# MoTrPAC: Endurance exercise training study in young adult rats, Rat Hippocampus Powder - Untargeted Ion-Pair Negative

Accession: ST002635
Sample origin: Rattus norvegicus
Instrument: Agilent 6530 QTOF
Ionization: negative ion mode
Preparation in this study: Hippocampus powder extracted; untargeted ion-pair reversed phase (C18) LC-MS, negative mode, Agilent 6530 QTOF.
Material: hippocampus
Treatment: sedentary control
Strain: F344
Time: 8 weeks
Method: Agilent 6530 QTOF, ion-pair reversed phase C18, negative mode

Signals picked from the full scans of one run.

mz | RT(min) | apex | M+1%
603.041 | 4.91 | 1.4e3 | -
627.016 | 4.91 | 1.0e3 | -
383.115 | 4.91 | 1.0e3 | -
997.188 | 4.92 | 1.2e3 | -
660.055 | 4.92 | 1.2e3 | -
511.951 | 4.92 | 1.1e3 | -
657.947 | 4.92 | 9.6e2 | -
549.127 | 4.97 | 9.3e2 | -
130.945 | 4.99 | 1.9e3 | -
132.926 | 5.02 | 9.2e2 | -
516.955 | 5.04 | 9.7e2 | -
117.929 | 5.07 | 1.2e3 | -
429.950 | 5.07 | 9.4e2 | -
217.003 | 5.09 | 1.4e3 | -
574.941 | 5.09 | 1.1e3 | -
234.976 | 5.11 | 1.3e3 | -
216.855 | 5.12 | 1.1e3 | -
134.895 | 5.14 | 1.4e3 | -
425.081 | 5.16 | 9.7e2 | -
544.978 | 5.19 | 2.1e3 | 34
558.991 | 5.19 | 9.3e2 | -
891.112 | 5.21 | 2.8e3 | 31
933.162 | 5.21 | 1.1e3 | -
913.094 | 5.21 | 1.1e3 | -
579.968 | 5.21 | 9.7e2 | -
560.990 | 5.22 | 9.8e2 | -
593.950 | 5.22 | 9.3e2 | -
1051.947 | 5.24 | 1.3e3 | -
556.970 | 5.24 | 9.8e2 | -
102.976 | 5.26 | 2.3e3 | -
543.020 | 5.26 | 1.6e3 | -
467.035 | 5.26 | 1.3e3 | -
557.985 | 5.26 | 1.0e3 | -
529.925 | 5.27 | 1.4e3 | -
216.853 | 5.27 | 1.0e3 | -
511.952 | 5.31 | 9.2e2 | -
159.941 | 5.32 | 1.2e3 | -
1040.038 | 5.34 | 2.0e3 | -
333.060 | 5.37 | 2.2e3 | -
135.030 | 5.42 | 2.1e3 | -
201.957 | 5.42 | 1.2e3 | -
241.012 | 5.46 | 1.5e3 | -
1079.941 | 5.49 | 1.7e3 | 56
210.045 | 5.51 | 1.4e3 | -
531.887 | 5.51 | 1.2e3 | -
593.942 | 5.51 | 1.1e3 | -
518.883 | 5.51 | 1.0e3 | -
595.936 | 5.52 | 2.0e3 | -
417.947 | 5.52 | 2.0e3 | -
449.973 | 5.52 | 1.6e3 | -
569.066 | 5.54 | 2.4e3 | -
599.995 | 5.54 | 1.4e3 | -
369.007 | 5.54 | 1.0e3 | -
499.967 | 5.56 | 3.1e3 | -
465.064 | 5.56 | 2.9e3 | -
696.973 | 5.56 | 1.8e3 | -
469.036 | 5.56 | 1.7e3 | -
695.962 | 5.56 | 1.2e3 | -
597.948 | 5.56 | 1.2e3 | -
843.110 | 5.56 | 1.1e3 | -
483.076 | 5.56 | 1.1e3 | -
728.908 | 5.56 | 1.1e3 | -
517.978 | 5.57 | 1.3e3 | -
449.070 | 5.59 | 3.5e3 | 20
189.004 | 5.61 | 2.2e3 | -
399.939 | 5.61 | 1.5e3 | -
471.052 | 5.61 | 1.1e3 | -
596.943 | 5.62 | 3.0e3 | -
1023.976 | 5.62 | 2.3e3 | -
628.883 | 5.62 | 2.0e3 | -
630.900 | 5.62 | 1.7e3 | -
365.038 | 5.62 | 1.2e3 | -
961.989 | 5.62 | 1.2e3 | -
1094.009 | 5.62 | 1.2e3 | -
347.026 | 5.62 | 1.2e3 | -
1096.028 | 5.62 | 1.2e3 | -
238.996 | 5.62 | 9.5e2 | -
826.898 | 5.64 | 1.1e3 | -
632.906 | 5.64 | 9.6e2 | -
721.960 | 5.67 | 1.6e3 | -
401.952 | 5.67 | 1.4e3 | -
723.976 | 5.67 | 1.2e3 | 41
142.999 | 5.69 | 2.5e3 | -
87.009 | 5.69 | 2.4e3 | -
895.979 | 5.69 | 1.1e3 | 49
145.014 | 5.69 | 1.0e3 | -
111.009 | 5.69 | 9.9e2 | -
919.978 | 5.69 | 9.7e2 | 49
129.020 | 5.71 | 3.5e3 | -
738.202 | 5.71 | 2.7e3 | 32
112.988 | 5.71 | 2.2e3 | -
135.029 | 5.71 | 1.8e3 | -
115.004 | 5.71 | 1.8e3 | -
668.100 | 5.71 | 1.2e3 | -
813.028 | 5.71 | 1.1e3 | -
989.058 | 5.71 | 9.4e2 | -
99.009 | 5.72 | 2.0e3 | -
462.033 | 5.72 | 1.9e3 | -
471.105 | 5.72 | 1.5e3 | -
174.016 | 5.72 | 1.2e3 | -
